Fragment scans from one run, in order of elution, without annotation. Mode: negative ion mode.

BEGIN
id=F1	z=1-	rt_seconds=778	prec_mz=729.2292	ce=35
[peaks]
445.4419(259) | 683.0922(616)
684.5956(1000)
END

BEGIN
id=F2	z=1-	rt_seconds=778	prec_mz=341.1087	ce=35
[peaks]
100.9816(78) | 113.0152(165)
118.9625(102) | 130.9437(55)
143.0056(192) | 161.0505(186)
178.9892(1000)
END

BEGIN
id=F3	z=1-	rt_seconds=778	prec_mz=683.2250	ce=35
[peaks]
341.2184(1000)
END

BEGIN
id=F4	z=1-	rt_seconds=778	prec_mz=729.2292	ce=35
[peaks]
325.2234(35) | 386.1705(33)
389.3759(73) | 508.1555(67)
619.9203(50) | 712.1484(1000)
END

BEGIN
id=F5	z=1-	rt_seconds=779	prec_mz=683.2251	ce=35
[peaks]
341.2000(1000)
END

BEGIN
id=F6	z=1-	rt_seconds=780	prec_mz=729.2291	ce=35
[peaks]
499.1170(179) | 691.7117(710)
712.2255(1000)
END

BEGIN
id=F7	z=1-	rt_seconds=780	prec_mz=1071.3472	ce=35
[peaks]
840.2610(538) | 1052.0724(1000)
END

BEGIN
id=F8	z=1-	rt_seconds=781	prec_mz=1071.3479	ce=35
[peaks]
1012.1052(1000)
END

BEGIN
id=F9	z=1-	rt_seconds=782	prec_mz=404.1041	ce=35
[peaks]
241.9084(462) | 244.2003(1000)
341.1158(854) | 343.2679(923)
END

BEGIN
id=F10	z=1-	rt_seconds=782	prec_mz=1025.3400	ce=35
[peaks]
1005.0613(1000)
END

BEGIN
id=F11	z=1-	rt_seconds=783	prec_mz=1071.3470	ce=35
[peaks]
840.3048(188) | 1051.9897(1000)
END

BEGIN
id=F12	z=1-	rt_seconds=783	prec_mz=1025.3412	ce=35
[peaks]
1005.9896(1000)
END

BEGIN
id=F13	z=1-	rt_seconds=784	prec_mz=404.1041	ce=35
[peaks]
242.0937(116) | 343.2988(1000)
END

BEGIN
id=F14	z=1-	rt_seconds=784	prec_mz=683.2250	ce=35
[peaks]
341.1900(1000) | 342.1943(789)
END

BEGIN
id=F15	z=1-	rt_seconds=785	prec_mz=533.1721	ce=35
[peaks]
191.0969(1000)
END

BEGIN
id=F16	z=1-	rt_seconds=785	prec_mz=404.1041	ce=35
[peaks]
224.1381(346) | 243.4996(131)
342.1005(452) | 343.3632(1000)
END

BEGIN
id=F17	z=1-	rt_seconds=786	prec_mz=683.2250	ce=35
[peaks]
341.1543(1000) | 342.1494(821)
END

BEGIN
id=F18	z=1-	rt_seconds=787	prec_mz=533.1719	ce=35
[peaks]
191.1357(1000)
END

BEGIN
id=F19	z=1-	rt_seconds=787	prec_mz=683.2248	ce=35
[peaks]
341.1151(1000) | 342.1826(946)
END

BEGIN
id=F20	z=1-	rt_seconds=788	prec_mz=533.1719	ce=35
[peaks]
191.0110(1000) | 192.0804(563)
END

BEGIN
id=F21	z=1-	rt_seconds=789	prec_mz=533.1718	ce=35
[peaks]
191.0788(1000)
END

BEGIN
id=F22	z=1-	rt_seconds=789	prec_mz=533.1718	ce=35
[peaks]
190.9939(1000) | 192.0117(634)
END

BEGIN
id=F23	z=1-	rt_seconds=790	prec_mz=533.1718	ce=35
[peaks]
191.0376(1000) | 192.0238(452)
193.0815(466)
END

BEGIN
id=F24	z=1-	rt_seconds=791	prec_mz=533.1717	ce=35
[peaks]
190.9895(1000) | 192.0780(599)
END

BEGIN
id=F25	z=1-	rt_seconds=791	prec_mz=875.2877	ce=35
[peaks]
604.9778(671) | 744.3847(1000)
END

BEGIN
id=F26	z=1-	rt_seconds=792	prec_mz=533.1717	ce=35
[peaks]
191.0065(1000) | 192.0566(349)
193.0540(445)
END

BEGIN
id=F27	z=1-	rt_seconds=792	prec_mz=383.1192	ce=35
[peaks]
191.0131(1000)
END

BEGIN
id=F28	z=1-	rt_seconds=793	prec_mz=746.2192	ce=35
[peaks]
536.3046(495) | 554.2720(1000)
728.0432(574)
END

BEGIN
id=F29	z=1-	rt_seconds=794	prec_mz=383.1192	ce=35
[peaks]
191.0450(1000)
END

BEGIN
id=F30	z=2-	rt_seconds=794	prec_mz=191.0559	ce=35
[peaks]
58.9804(59) | 60.9208(30)
71.0240(55) | 84.9609(856)
86.9331(163) | 92.9168(480)
98.9415(49) | 109.0388(218)
110.9599(423) | 126.9380(1000)
128.9337(35) | 155.0268(111)
170.9729(243) | 172.9837(957)
END

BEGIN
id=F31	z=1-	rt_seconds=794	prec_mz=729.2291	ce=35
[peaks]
385.3820(1000)
END

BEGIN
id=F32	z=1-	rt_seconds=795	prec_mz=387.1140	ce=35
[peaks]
341.1569(1000)
END

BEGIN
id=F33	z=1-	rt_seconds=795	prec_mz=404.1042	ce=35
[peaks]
341.1107(1000)
END

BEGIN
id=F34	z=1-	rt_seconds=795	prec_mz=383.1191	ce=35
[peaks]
190.9940(1000)
END

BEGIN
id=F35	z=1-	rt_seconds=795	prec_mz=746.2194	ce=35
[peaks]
247.9570(37) | 343.9206(28)
392.0235(100) | 432.0851(99)
432.9396(44) | 434.4778(44)
446.0181(74) | 494.1439(47)
535.7678(48) | 553.5063(341)
554.2669(1000) | 555.2278(52)
566.1988(35) | 728.3226(24)
END

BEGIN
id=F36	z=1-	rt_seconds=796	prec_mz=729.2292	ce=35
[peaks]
386.9194(1000)
END

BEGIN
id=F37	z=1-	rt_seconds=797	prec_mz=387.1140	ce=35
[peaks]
341.1474(1000)
END

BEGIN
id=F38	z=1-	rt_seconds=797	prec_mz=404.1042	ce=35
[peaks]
242.0952(1000) | 290.9774(530)
316.2170(131) | 341.3973(492)
373.2516(109)
END

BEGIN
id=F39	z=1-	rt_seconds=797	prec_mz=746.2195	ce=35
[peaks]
247.8865(35) | 320.0196(22)
332.1047(29) | 374.2609(37)
392.0895(27) | 422.0798(56)
433.9715(98) | 452.1093(23)
552.5276(26) | 553.1887(190)
554.0682(1000) | 565.3641(32)
END

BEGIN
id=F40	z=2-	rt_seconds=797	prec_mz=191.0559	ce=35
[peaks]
58.9017(60) | 70.9655(29)
84.9757(855) | 86.9002(155)
92.9360(518) | 98.7311(35)
101.0837(36) | 108.9619(255)
110.9840(500) | 127.0083(1000)
128.9917(58) | 136.9548(48)
143.1281(34) | 155.0414(122)
170.9884(399) | 173.0118(916)
END

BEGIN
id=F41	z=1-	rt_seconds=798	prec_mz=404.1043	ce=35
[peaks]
211.7381(208) | 223.9153(74)
242.2684(155) | 341.5048(1000)
END

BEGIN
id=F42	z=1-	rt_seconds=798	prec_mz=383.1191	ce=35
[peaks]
191.0486(1000) | 192.0020(713)
END

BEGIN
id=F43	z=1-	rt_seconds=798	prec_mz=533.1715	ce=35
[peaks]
191.0019(1000) | 192.0404(403)
193.0147(457)
END

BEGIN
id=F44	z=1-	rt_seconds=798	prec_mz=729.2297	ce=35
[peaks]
639.5673(1000)
END

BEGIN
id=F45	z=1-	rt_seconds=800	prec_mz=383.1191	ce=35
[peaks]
191.0618(1000) | 192.1161(871)
END

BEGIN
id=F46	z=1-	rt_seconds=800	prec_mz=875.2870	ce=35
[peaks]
490.8688(153) | 593.9616(143)
748.2422(1000) | 771.2210(52)
END

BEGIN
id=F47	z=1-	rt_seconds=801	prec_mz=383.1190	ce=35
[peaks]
191.0251(1000) | 192.0910(735)
END

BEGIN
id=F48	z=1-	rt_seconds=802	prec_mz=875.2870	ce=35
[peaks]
591.2328(89) | 644.4865(131)
748.2518(1000)
END

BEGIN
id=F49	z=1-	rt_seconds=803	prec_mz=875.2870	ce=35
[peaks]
371.0264(86) | 534.2845(534)
683.5317(453) | 746.3422(147)
748.2318(1000) | 775.3455(126)
END

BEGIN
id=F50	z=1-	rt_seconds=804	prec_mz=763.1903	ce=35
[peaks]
259.2378(92) | 403.1471(83)
421.2251(696) | 517.6212(161)
531.4179(231) | 533.2623(1000)
549.3083(202) | 558.4055(200)
571.0645(53) | 637.2296(285)
719.4249(136) | 747.2313(209)
END

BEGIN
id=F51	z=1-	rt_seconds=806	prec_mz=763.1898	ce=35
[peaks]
259.0173(111) | 421.1281(1000)
443.1865(117) | 533.1636(451)
573.5458(258)
END

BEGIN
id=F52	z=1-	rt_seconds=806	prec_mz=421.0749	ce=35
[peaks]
191.0203(1000)
END

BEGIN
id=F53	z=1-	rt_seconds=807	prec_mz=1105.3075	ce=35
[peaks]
644.0414(147) | 677.2637(105)
743.9541(168) | 876.3702(46)
894.1132(74) | 974.1768(75)
1086.0930(1000)
END

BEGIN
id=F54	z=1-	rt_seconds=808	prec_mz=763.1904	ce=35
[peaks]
256.2093(27) | 258.0807(164)
259.0741(32) | 421.0856(1000)
421.6949(39) | 436.3599(146)
515.1545(44) | 531.2473(71)
533.4964(673) | 556.2994(125)
572.3194(71) | 598.2282(227)
747.2638(27)
END

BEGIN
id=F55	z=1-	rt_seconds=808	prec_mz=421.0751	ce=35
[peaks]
191.0063(1000)
END

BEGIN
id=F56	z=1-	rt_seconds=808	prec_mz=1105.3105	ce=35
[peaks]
432.2394(763) | 744.1348(877)
756.0175(505) | 1065.8784(80)
1086.2285(1000)
END

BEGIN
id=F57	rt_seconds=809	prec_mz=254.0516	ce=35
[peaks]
191.0798(1000)
END

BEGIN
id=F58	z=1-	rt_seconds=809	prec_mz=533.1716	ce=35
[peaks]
190.9960(1000)
END

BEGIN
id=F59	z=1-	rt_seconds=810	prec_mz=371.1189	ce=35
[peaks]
130.9970(286) | 142.8791(61)
156.9500(120) | 162.8487(751)
175.0627(550) | 181.1963(97)
189.1449(176) | 207.0163(160)
242.0927(39) | 311.2175(150)
321.2986(91) | 328.1794(102)
339.2004(1000)
END

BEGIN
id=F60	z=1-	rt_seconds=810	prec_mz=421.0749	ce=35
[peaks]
191.0394(1000)
END

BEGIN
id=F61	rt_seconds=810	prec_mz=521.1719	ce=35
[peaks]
477.4778(522) | 503.1448(1000)
END

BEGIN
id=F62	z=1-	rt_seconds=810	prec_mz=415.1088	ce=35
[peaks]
170.0096(102) | 171.1528(66)
191.1518(1000) | 371.1023(79)
396.9144(169) | 398.3338(43)
END

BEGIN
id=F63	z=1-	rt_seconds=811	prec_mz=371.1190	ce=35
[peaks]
112.8460(798) | 130.8809(436)
157.1337(176) | 163.0874(1000)
189.0047(202) | 191.1777(801)
196.8377(169) | 207.0621(285)
227.0629(434) | 295.2832(235)
311.0630(683) | 321.2376(978)
327.2296(665) | 339.2991(774)
END

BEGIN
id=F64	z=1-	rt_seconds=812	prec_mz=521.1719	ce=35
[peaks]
179.0678(1000) | 352.3446(419)
477.1401(308)
END

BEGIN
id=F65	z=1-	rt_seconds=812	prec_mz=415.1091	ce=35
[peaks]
139.9043(117) | 190.8908(1000)
253.1947(173) | 260.2516(112)
303.1283(268) | 397.4290(174)
END

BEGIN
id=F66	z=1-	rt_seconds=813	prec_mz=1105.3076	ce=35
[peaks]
456.0126(104) | 678.0905(128)
894.2572(368) | 1085.9568(1000)
END

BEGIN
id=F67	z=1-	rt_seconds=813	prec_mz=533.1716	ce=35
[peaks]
191.0141(1000)
END

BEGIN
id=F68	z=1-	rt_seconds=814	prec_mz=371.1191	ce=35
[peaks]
112.9916(24) | 161.1107(32)
163.1084(34) | 179.0214(1000)
191.1173(210)
END

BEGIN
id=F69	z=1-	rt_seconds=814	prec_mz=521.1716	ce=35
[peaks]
156.9227(68) | 179.0455(1000)
199.0652(80) | 262.1927(510)
345.1451(71) | 490.9333(298)
END

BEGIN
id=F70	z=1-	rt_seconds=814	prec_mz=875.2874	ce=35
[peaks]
341.3086(66) | 422.4050(212)
490.9419(147) | 531.2912(186)
567.7459(66) | 583.4816(270)
645.1951(1000) | 665.2558(90)
695.2419(293) | 777.3044(114)
END

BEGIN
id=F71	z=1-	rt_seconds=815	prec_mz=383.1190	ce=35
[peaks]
191.0286(1000)
END

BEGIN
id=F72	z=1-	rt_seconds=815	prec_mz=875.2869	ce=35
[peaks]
386.8497(184) | 411.1245(121)
562.7188(42) | 643.0989(238)
643.9019(216) | 644.9450(454)
645.6097(399) | 655.0566(1000)
777.3630(129) | 829.4131(145)
854.9575(291)
END

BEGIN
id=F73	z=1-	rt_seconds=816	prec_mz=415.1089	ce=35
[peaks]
191.0881(1000) | 309.2480(865)
323.1782(186) | 341.0539(282)
343.0840(270)
END

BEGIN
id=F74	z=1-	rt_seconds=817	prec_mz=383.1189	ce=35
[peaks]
191.0001(1000)
END

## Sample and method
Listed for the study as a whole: Petroselinum crispum, blank sample
Mass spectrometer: LTQ-FT (Thermo Fisher Scientific)
Run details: tissue: shoot; organism: Petroselinum crispum; cultivar: Paramount
Title: LC-MS analysis of parsley
Repository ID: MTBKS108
